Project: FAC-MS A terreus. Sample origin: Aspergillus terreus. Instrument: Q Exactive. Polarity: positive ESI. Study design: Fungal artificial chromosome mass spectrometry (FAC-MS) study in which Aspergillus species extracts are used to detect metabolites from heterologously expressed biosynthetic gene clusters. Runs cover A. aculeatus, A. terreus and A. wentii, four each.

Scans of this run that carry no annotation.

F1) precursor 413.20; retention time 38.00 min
MZ = [105.0340,368.1391,369.1426,249.0660,120.0811,353.0917,106.0373,381.0870,95.0497,250.0695,277.0850,354.0946,77.0393,371.1483];
rel_int = [10000,9258,1522,1411,881,534,511,278,227,169,161,145,131,129];

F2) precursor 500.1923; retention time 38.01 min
MZ = [173.0964,191.1069,387.1230,329.1172,174.0997,371.1282,377.1384,345.1120,317.1176,203.0341,192.1103,433.1291,388.1261,155.0860,375.1227,415.1188,355.0965,405.1348,335.1277,191.0707,74.0608,105.0340,330.1207,363.1224,347.1286,175.1120,346.1156,403.1186,159.0806,378.1418,245.0450,389.1377,411.1081,372.1317,394.1374,343.1324];
rel_int = [10000,3845,1852,1575,1332,1066,1029,995,981,759,743,737,450,363,349,307,306,295,279,276,274,272,250,246,242,219,215,215,202,200,194,192,188,185,183,182];

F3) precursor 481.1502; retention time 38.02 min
MZ = [173.0963,375.1230,403.1183,393.1338,387.1229,367.1081,210.0553,158.0602,331.1322,69.0707,174.0996,376.1259,155.0858,445.1659,368.1392,339.1128,385.1200,145.0651,413.1015,361.0704,431.1141,175.1120,394.1372,261.0392,187.0755,404.1214,229.0861,463.1759,303.1373,179.0339,347.1280,343.0962,243.0654,311.1059,130.0652,345.0755];
rel_int = [10000,3591,2639,2186,1945,1068,840,812,759,688,647,579,529,491,457,438,426,406,402,378,370,354,343,339,332,332,328,320,312,302,301,287,285,272,270,267];

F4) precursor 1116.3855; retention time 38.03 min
MZ = [368.1389,382.1190,249.0663,369.1428,105.0331,120.0803,383.1224,134.0594,364.1080,105.0371,277.0856,250.0692];
rel_int = [10000,3191,1782,1055,889,552,283,194,117,115,110,102];

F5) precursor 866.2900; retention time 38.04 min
MZ = [175.1120,368.1393,331.1328,369.0970,281.0811,307.0968,309.0759,203.0341,253.0862,337.0704,293.0811,393.1337,249.0662,323.0916,369.1425,291.0653,120.0812,263.0706,347.1278,275.0705,365.1383,319.0603,389.1386,265.0865,176.1153,237.0913,325.0709,357.1126,235.0756,375.1225,217.0498,319.1331,363.1594,295.0972,349.1429,121.0287];
rel_int = [10000,6924,1990,1942,1925,1742,1722,1246,1092,970,886,760,724,649,622,592,577,503,490,460,402,381,375,363,339,301,293,288,276,274,259,239,238,225,194,176];

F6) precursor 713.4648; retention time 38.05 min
MZ = [346.3315,60.0453,328.3211,310.3107,368.1399,347.3350,329.3239,369.1430,311.3133,298.3109,280.3001,292.3003,249.0665,95.0862,120.0812,345.0872,121.1016,293.2841,346.0914,81.0706,97.0655,109.1019,647.3109,67.0551,370.1456,93.0707,123.0810,56.0504];
rel_int = [10000,8623,5615,5146,3984,1338,841,799,696,510,443,411,396,349,337,289,274,156,138,135,135,132,121,113,112,111,110,101];

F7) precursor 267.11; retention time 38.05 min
MZ = [120.0448,249.0662,250.0697,98.9848,121.0482,123.0810,95.0861,225.0661,248.0823,239.1183,169.0862,121.1015,109.0653,81.0706,251.0718,59.0500,123.1171,109.1017,236.0556,107.0860,149.0600,225.0945];
rel_int = [10000,9727,3645,1848,329,274,238,233,229,194,168,155,148,144,136,134,126,119,113,113,113,111];

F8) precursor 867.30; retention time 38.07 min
MZ = [175.1120,368.1394,369.1427,281.0812,331.1326,309.0760,307.0966,369.0970,203.0341,176.1153,253.0862,249.0662,337.0706,293.0811,393.1337,291.0655,120.0812,263.0705,323.0918,347.1278,275.0706,308.1000,332.1353,265.0864,237.0909,365.1382,370.1005,310.0795,235.0756,282.0846,389.1383,319.0603,105.0340,363.1587,325.0709,394.1376];
rel_int = [10000,8521,2510,1838,1824,1761,1654,1581,1362,1346,1125,1032,917,790,723,702,598,556,501,450,449,430,404,400,384,360,352,349,328,314,307,296,285,271,271,265];

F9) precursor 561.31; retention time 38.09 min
MZ = [368.1388,59.0500,369.1428,177.1488,101.0966,249.0661,120.0812,159.1382,117.0915];
rel_int = [10000,2098,1140,955,803,479,346,186,136];

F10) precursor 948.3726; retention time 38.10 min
MZ = [449.1507,368.1395,453.1454,450.1551,435.1348,521.2078,503.1970,452.1377,407.1401,367.1083,380.1028,434.1270,423.1340,465.1442,369.1415,425.1506,208.0763,448.1674,419.1395,182.0969,120.0812,381.0873,447.1360,249.0666,210.0551,393.1231,394.0951,250.0866,184.1123,391.1447,224.1073,395.1024,392.1036,394.1212,445.1548,463.1667];
rel_int = [10000,4263,1373,1240,1099,949,911,854,808,756,645,584,539,518,461,453,424,392,368,352,349,339,336,314,308,307,305,295,293,285,276,275,275,267,263,262];

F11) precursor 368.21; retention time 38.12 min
MZ = [249.0662,120.0812,277.0849,351.1129,105.0340,323.1181,250.0696,130.0654,234.0790,91.0549,350.1291,121.0846,307.1230,352.1162,324.1219,278.0882,333.1018,74.9823,339.1125,120.0447,340.1447,106.0373];
rel_int = [10000,5970,1333,1329,1314,1246,1206,499,489,437,373,371,320,305,206,204,165,156,129,110,106,104];

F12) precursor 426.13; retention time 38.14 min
MZ = [175.1120,105.0340,176.1153,307.0968,331.1325,203.0341,275.0703,308.1003,332.1353,319.1329,293.0811,157.1014,106.0373,347.1281,309.0757,279.1017,263.0701,320.1387,217.0499,69.0707,253.0860,281.0815,291.0653,276.0738,121.0288,337.0705,265.0864,204.0376,389.1387,319.0604,247.0756,264.0742,175.0392,131.0495,365.1392,133.0651];
rel_int = [10000,2257,1890,1048,830,732,550,391,375,359,339,290,253,245,234,234,229,227,215,207,202,201,191,190,188,180,175,173,144,143,138,138,137,133,127,122];
